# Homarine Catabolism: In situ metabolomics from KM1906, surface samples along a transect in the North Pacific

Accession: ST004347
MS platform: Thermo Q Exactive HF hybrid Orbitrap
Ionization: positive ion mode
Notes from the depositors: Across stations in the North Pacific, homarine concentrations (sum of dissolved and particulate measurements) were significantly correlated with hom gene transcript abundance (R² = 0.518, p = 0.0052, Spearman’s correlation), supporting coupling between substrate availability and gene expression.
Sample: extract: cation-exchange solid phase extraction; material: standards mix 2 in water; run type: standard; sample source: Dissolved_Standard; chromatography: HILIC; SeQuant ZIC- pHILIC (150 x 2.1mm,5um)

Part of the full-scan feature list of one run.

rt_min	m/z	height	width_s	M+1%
19.23	214.984	2.4e4	41	-
19.23	227.228	2.4e4	12	-
19.23	210.930	2.1e4	30	-
19.24	278.903	9.2e4	190	-
19.27	130.958	2.4e4	12	-
19.29	397.915	2.6e4	20	-
19.29	214.905	2.5e4	110	-
19.29	477.108	2.2e4	76	-
19.29	212.212	2.0e4	21	-
19.32	134.063	4.7e4	51	-
19.32	344.076	2.1e4	64	-
19.37	166.064	2.4e4	114	-
19.40	124.041	3.2e4	60	-
19.40	230.140	2.0e4	17	-
19.43	77.039	6.4e4	23	-
19.44	420.332	2.0e4	24	-
19.46	151.112	2.3e4	21	-
19.46	239.128	2.2e4	51	-
19.46	315.920	2.0e4	81	-
19.47	110.060	2.1e4	31	-
19.54	218.936	6.4e4	159	-
19.59	98.072	1.4e5	13	-
19.59	335.978	2.5e4	28	-
19.59	107.967	2.3e4	105	-
19.59	536.165	2.1e4	56	-
19.60	284.197	2.1e4	23	-
19.73	352.971	2.1e4	102	-
19.76	124.087	1.6e5	15	-
19.85	294.952	5.5e4	150	-
19.85	140.959	5.3e4	68	-
19.85	134.063	4.9e4	41	-
19.97	140.082	2.1e4	16	-
20.07	256.984	5.2e4	137	-
20.16	412.888	3.8e4	50	-
20.16	454.878	3.3e4	7	-
20.16	430.899	2.7e4	44	-
20.16	352.937	2.2e4	63	-
20.18	311.945	6.1e4	170	-
20.18	124.059	2.0e4	14	-
20.19	377.934	2.0e4	33	-
20.22	379.900	2.2e4	42	-
20.22	274.936	2.0e4	71	-
20.25	116.002	3.2e4	75	-
20.32	100.025	2.1e4	163	-
20.35	334.961	2.8e4	88	-
20.41	92.037	1.7e5	67	-
20.41	352.921	3.4e4	116	-
20.41	232.114	2.2e4	48	-
20.41	395.920	2.2e4	4	-
20.42	620.845	2.0e4	78	-
20.44	186.952	3.6e4	178	-
20.44	407.933	2.2e4	72	-
20.46	335.945	3.0e4	165	-
20.49	346.982	7.4e4	161	-
20.50	357.927	2.2e4	108	-
20.53	193.002	2.8e4	53	-
20.55	280.163	2.0e4	7	-
20.56	347.966	2.2e4	34	-
20.61	370.982	6.2e4	175	-
20.61	300.923	2.1e4	9	-
20.63	250.051	3.6e4	87	-
20.64	316.188	2.8e4	12	-
20.69	140.082	1.6e5	5	-
20.69	136.062	1.5e5	6	-
20.69	206.139	1.5e5	4	-
20.69	112.087	1.5e5	5	-
20.69	101.071	1.4e5	6	-
20.69	190.107	1.4e5	8	-
20.69	110.072	1.4e5	6	-
20.69	90.055	1.4e5	4	-
20.69	195.088	1.3e5	6	-
20.69	213.098	1.3e5	7	-
20.69	102.055	1.2e5	5	-
20.69	152.057	1.2e5	5	-
20.69	117.066	1.2e5	5	-
20.69	102.067	1.2e5	4	-
20.69	113.071	1.0e5	6	-
20.69	234.077	1.0e5	19	-
20.69	114.066	1.0e5	6	-
20.69	137.082	1.0e5	5	-
20.69	124.039	9.9e4	7	-
20.69	95.061	9.8e4	6	-
20.69	138.066	9.6e4	6	-
20.69	60.064	9.4e4	4	-
20.69	104.107	9.0e4	4	-
20.69	87.092	8.9e4	5	-
20.69	84.045	8.7e4	5	-
20.69	87.045	8.6e4	6	-
20.69	69.045	8.5e4	4	-
20.69	324.077	8.5e4	5	-
20.69	130.086	8.4e4	6	-
20.69	128.082	7.7e4	7	-
20.69	248.170	7.3e4	7	-
20.69	84.056	7.0e4	6	-
20.69	100.051	6.9e4	7	-
20.69	100.040	6.8e4	4	-
20.69	122.071	6.2e4	7	-
20.69	153.077	6.0e4	6	-
20.69	166.098	5.9e4	8	-
20.69	105.074	4.9e4	6	-
20.69	165.114	4.7e4	6	-
20.69	151.097	4.6e4	4	-
20.69	130.061	4.3e4	9	-
20.69	91.051	4.3e4	6	-
20.69	125.082	4.3e4	4	-
20.69	103.051	4.3e4	8	-
20.69	101.035	4.1e4	8	-
20.69	156.991	3.9e4	10	-
20.69	312.041	3.8e4	7	-
20.69	89.035	3.6e4	31	-
20.69	211.095	3.5e4	6	-
20.69	284.196	3.4e4	6	-
20.69	114.055	3.0e4	10	-
20.69	233.122	2.6e4	20	-
20.69	241.003	2.5e4	14	-
20.69	109.076	2.1e4	11	-
20.69	261.121	2.0e4	34	-
20.70	60.045	1.1e5	63	-
20.70	85.077	4.1e4	7	-
20.70	157.134	2.7e4	32	-
20.70	198.149	2.3e4	52	-
20.70	227.232	2.1e4	32	-
20.72	77.039	5.7e4	60	-
20.77	379.900	2.3e4	86	-
20.78	151.112	2.1e4	12	-
20.84	115.050	2.1e4	16	-
20.86	376.901	2.0e4	9	-
20.87	239.128	2.2e4	59	-
20.90	143.107	2.0e4	14	-
20.92	382.877	2.4e4	19	-
20.94	244.129	8.1e4	6	-
20.95	338.908	2.2e4	115	-
20.98	124.087	1.6e5	7	-
20.98	344.076	2.0e4	33	-
21.08	166.064	2.1e4	49	-
21.11	352.937	2.6e4	26	-
21.11	190.126	2.1e4	27	-
21.14	77.039	4.6e4	16	-
21.18	142.123	2.7e4	101	-
21.20	143.082	1.4e5	9	-
21.20	336.859	3.4e4	20	-
21.21	414.837	2.1e4	18	-
21.23	181.939	7.1e4	23	-
21.23	259.916	3.9e4	19	-
21.23	251.978	3.0e4	102	-
21.23	222.966	2.9e4	29	-
21.23	436.819	2.4e4	18	-
21.23	358.841	2.1e4	19	-
21.25	335.978	2.0e4	45	-
21.26	183.939	2.5e4	18	-
21.26	185.941	2.4e4	18	-
21.31	150.077	7.9e4	6	-
21.31	222.097	6.1e4	7	-
21.31	139.050	5.3e4	4	-
21.31	146.118	5.2e4	5	-
21.31	309.041	2.9e4	18	-
21.31	152.057	2.6e4	29	-
21.31	112.087	2.5e4	4	-
21.42	86.097	3.3e4	7	-
21.42	287.178	2.4e4	21	-
21.42	144.081	2.1e4	17	-
21.42	173.081	2.1e4	44	-
21.43	77.039	5.8e4	8	-
21.43	96.056	5.0e4	17	-
21.43	137.057	2.7e4	5	-
21.45	85.051	4.6e4	5	-
21.45	261.143	2.8e4	18	-
21.45	97.051	2.7e4	13	-
21.45	352.937	2.4e4	12	-
21.45	214.905	2.4e4	22	-
21.45	347.966	2.1e4	58	-
21.46	134.063	6.7e4	63	-
21.46	324.077	4.9e4	8	-
21.46	242.907	3.9e4	32	-
21.46	277.958	2.8e4	55	-
21.46	309.041	2.8e4	5	-
21.46	530.858	2.6e4	25	-
21.46	156.138	2.6e4	18	-
21.46	537.862	2.4e4	22	-
21.49	373.945	5.4e4	129	-
21.49	453.880	5.0e4	145	-
21.49	157.134	2.1e4	36	-
21.49	70.041	2.1e4	17	-
21.51	447.926	2.7e4	27	-
21.51	237.076	2.2e4	27	-
21.51	230.140	2.1e4	16	-
21.52	376.937	3.5e4	39	-
21.52	434.870	3.1e4	23	-
21.52	144.043	3.0e4	24	-
21.52	440.839	2.2e4	14	-
21.52	105.034	2.1e4	51	-
21.52	179.064	2.1e4	9	-
21.52	128.093	2.0e4	36	-
21.55	234.116	2.0e4	30	-
21.57	257.968	4.4e4	141	-
21.57	419.893	2.8e4	62	-
21.57	468.854	2.1e4	18	-
21.57	497.869	2.0e4	24	-
21.59	143.081	1.0e5	6	-
21.59	160.097	3.1e4	6	-
